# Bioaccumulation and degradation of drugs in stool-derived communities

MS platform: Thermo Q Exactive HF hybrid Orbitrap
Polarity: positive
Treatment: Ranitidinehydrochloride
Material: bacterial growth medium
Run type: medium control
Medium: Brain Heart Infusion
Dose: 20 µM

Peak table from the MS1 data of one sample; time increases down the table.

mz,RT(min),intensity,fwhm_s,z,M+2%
111.056,1.67,3.3e6,12,-,-
155.082,1.67,2.6e6,5,-,-
258.135,1.67,1.6e6,2,-,-
241.062,1.67,1.1e6,3,-,-
171.113,1.67,1.1e6,6,-,-
175.119,1.67,6.4e5,8,-,-
113.035,1.68,2.1e6,4,-,-
175.002,1.68,1.4e6,3,-,-
295.066,1.68,1.3e6,2,-,-
225.160,1.68,9.5e5,5,-,-
281.033,1.68,8.2e5,4,-,-
377.100,1.68,6.2e5,2,-,-
355.118,1.68,5.8e5,2,-,-
279.117,1.68,3.7e5,4,-,-
322.126,1.68,3.6e5,2,-,-
147.113,1.68,3.5e5,6,-,-
286.012,1.68,3.3e5,4,-,-
345.002,1.69,1.2e6,4,-,-
264.138,1.69,7.6e5,4,-,-
221.076,1.69,6.6e5,5,-,-
216.102,1.69,5.0e5,3,-,-
194.081,1.69,4.6e5,14,-,-
211.090,1.69,3.9e5,5,-,-
102.103,1.69,2.8e6,4,-,-
128.082,1.69,1.2e6,4,-,-
236.971,1.69,1.1e6,4,-,-
486.177,1.69,9.5e5,3,-,-
277.997,1.69,7.7e5,4,-,-
192.160,1.69,5.2e5,6,-,-
260.186,1.69,4.3e5,3,-,-
165.079,1.69,3.6e5,3,-,-
83.061,1.70,3.1e6,3,-,-
138.043,1.70,2.8e6,4,-,-
120.056,1.70,2.7e6,4,-,-
213.123,1.70,1.7e6,8,1,-
182.104,1.70,1.6e6,3,-,-
118.123,1.70,1.5e6,5,-,-
211.144,1.70,9.8e5,12,-,-
170.092,1.70,8.5e5,4,-,-
163.060,1.70,8.2e5,3,-,-
257.150,1.70,5.4e5,9,-,-
133.061,1.70,4.9e5,2,-,-
221.128,1.70,4.5e5,7,-,-
188.092,1.70,3.9e5,13,-,-
110.020,1.70,3.9e6,21,-,-
146.071,1.70,3.4e6,4,1,-
278.114,1.70,2.7e6,5,-,-
60.081,1.70,9.1e5,4,-,-
161.107,1.70,9.0e5,2,-,-
282.155,1.70,8.8e5,4,-,-
259.079,1.70,8.4e5,3,-,-
237.097,1.70,7.4e5,4,-,-
566.093,1.70,7.1e5,2,-,-
302.114,1.70,6.5e5,5,-,-
297.146,1.70,5.9e5,2,-,-
210.135,1.70,5.2e5,2,-,-
185.129,1.70,5.0e5,5,-,-
451.161,1.70,4.5e5,2,-,-
375.152,1.70,3.8e5,6,-,-
247.129,1.70,3.7e5,2,-,-
254.123,1.71,2.3e6,4,1,-
284.139,1.71,2.2e6,5,-,-
81.017,1.71,2.0e6,13,-,-
144.081,1.71,1.9e6,4,-,-
158.027,1.71,1.4e6,24,-,-
458.062,1.71,9.5e5,2,-,-
163.087,1.71,7.2e5,4,-,-
346.187,1.71,5.4e5,4,-,-
130.050,1.71,5.4e5,5,-,-
101.034,1.71,3.9e5,2,-,-
101.036,1.71,3.5e5,2,-,-
314.223,1.71,3.5e5,4,-,-
128.107,1.72,3.1e6,4,1,-
368.029,1.72,2.7e6,5,1,-
67.276,1.72,6.2e5,4,-,-
266.879,1.72,5.9e5,5,-,-
152.071,1.72,5.3e5,2,-,-
134.071,1.72,4.8e5,4,-,-
87.092,1.72,4.3e5,4,-,-
114.087,1.72,1.8e6,2,-,-
136.076,1.72,1.2e6,3,-,-
229.097,1.72,1.2e6,5,-,-
350.156,1.72,8.2e5,3,-,-
274.274,1.72,7.9e5,5,-,-
382.167,1.72,6.9e5,3,-,-
319.162,1.72,6.7e5,2,-,-
144.113,1.72,6.2e5,4,-,-
230.129,1.72,6.0e5,4,-,-
193.064,1.72,5.7e5,3,-,-
222.085,1.72,4.7e5,4,-,-
589.120,1.73,1.4e6,4,-,-
313.162,1.73,1.1e6,3,-,-
213.087,1.73,1.1e6,3,-,-
296.033,1.73,9.0e5,5,-,-
522.103,1.74,2.5e6,3,1,-
160.108,1.74,1.9e6,4,-,-
201.087,1.74,1.1e6,4,-,-
467.200,1.74,9.1e5,3,-,-
635.162,1.74,7.4e5,2,-,-
370.029,1.74,3.9e5,3,-,-
83.061,1.74,4.5e6,3,-,-
268.117,1.74,3.2e6,4,-,-
363.050,1.74,2.7e6,6,-,-
98.512,1.74,2.7e6,17,-,-
245.128,1.74,8.8e5,6,-,-
213.135,1.74,5.7e5,4,-,-
67.277,1.74,4.4e5,4,-,-
156.102,1.75,3.0e6,4,-,-
111.044,1.75,3.0e6,5,-,-
100.112,1.75,1.5e6,6,-,-
136.048,1.75,1.1e6,4,-,-
268.027,1.75,1.1e6,2,-,-
113.724,1.75,7.6e5,4,-,-
269.161,1.75,6.4e5,2,-,-
116.144,1.76,2.5e6,15,-,-
435.082,1.76,2.0e6,4,-,-
195.161,1.76,1.2e6,2,-,-
186.124,1.76,1.1e6,3,-,-
202.123,1.76,7.5e5,3,-,-
230.144,1.76,3.5e6,3,-,-
113.726,1.76,1.4e6,2,-,-
104.071,1.76,1.1e6,4,-,-
255.017,1.76,1.1e6,3,-,-
127.087,1.76,9.7e5,3,-,-
327.050,1.76,7.4e5,3,-,-
102.092,1.77,2.9e6,5,-,-
158.078,1.77,2.2e6,2,-,-
440.109,1.77,1.4e6,2,-,-
213.991,1.77,1.0e6,3,-,-
261.144,1.77,8.1e5,7,-,-
60.064,1.77,6.9e5,5,-,-
106.069,1.78,2.8e6,3,-,-
89.042,1.78,2.6e6,3,-,-
371.175,1.78,8.4e5,4,-,-
154.990,1.79,1.3e6,18,-,-
98.084,1.79,6.2e5,4,-,-
195.113,1.79,5.4e5,3,-,-
315.114,1.80,2.3e6,6,-,-
79.037,1.80,1.8e6,5,-,-
124.076,1.80,1.5e6,7,-,-
313.144,1.80,1.1e6,99,-,-
575.724,1.80,9.2e5,5,-,-
60.081,1.80,2.1e6,4,-,-
162.050,1.80,1.5e6,4,-,-
312.192,1.80,1.5e6,4,-,-
81.034,1.81,2.5e6,3,-,-
316.732,1.81,6.2e5,4,-,-
167.118,1.81,4.8e6,5,-,-
102.037,1.81,4.6e6,5,-,-
188.128,1.81,3.4e6,7,-,-
207.207,1.81,2.3e6,3,-,-
130.057,1.81,1.3e6,5,-,-
271.094,1.81,1.2e6,4,-,-
104.407,1.81,1.0e6,3,-,-
141.001,1.81,9.9e5,27,-,-
146.980,1.81,8.1e5,5,-,-
183.989,1.81,7.3e5,10,-,-
104.405,1.82,4.0e6,3,-,-
176.049,1.82,3.8e6,4,-,-
103.810,1.82,3.6e6,2,-,-
313.587,1.82,1.9e6,5,-,-
316.722,1.82,1.9e6,4,-,-
161.057,1.82,1.7e6,4,-,-
575.702,1.82,6.4e5,2,-,-
224.098,1.83,2.4e6,5,-,-
125.006,1.83,1.8e6,5,-,-
181.988,1.83,7.1e5,14,-,-
289.011,1.83,7.0e5,3,-,-
251.176,1.83,1.5e6,4,-,-
97.076,1.83,9.4e5,9,-,-
175.119,1.83,6.5e5,11,-,-
72.081,1.85,4.0e6,4,-,-
114.092,1.85,1.3e6,17,-,-
156.102,1.85,8.3e5,2,-,-
89.116,1.85,7.8e5,5,-,-
85.076,1.85,4.0e6,2,-,-
186.076,1.85,2.7e6,3,1,-
214.119,1.85,2.4e6,2,-,-
285.160,1.85,1.5e6,2,-,-
208.181,1.85,1.4e6,2,-,-
311.106,1.85,6.6e5,2,-,-
147.113,1.85,6.1e5,7,-,-
272.161,1.85,5.9e5,2,-,-
609.361,1.85,3.7e5,2,-,-
254.187,1.85,3.6e5,2,-,-
156.077,1.86,4.6e6,3,-,-
747.372,1.86,3.0e6,3,1,-
180.102,1.86,2.0e6,2,-,-
111.056,1.86,1.9e6,11,-,-
384.170,1.86,1.1e6,2,-,-
166.098,1.86,1.1e6,11,-,-
390.176,1.86,9.1e5,3,-,-
125.090,1.86,8.6e5,9,-,-
272.128,1.86,8.2e5,2,-,-
111.092,1.86,8.1e5,5,-,-
221.129,1.86,6.4e5,6,-,-
170.093,1.86,6.3e5,2,-,-
100.112,1.86,5.6e5,8,-,-
247.108,1.86,4.1e5,4,-,-
252.171,1.86,3.3e5,3,-,-
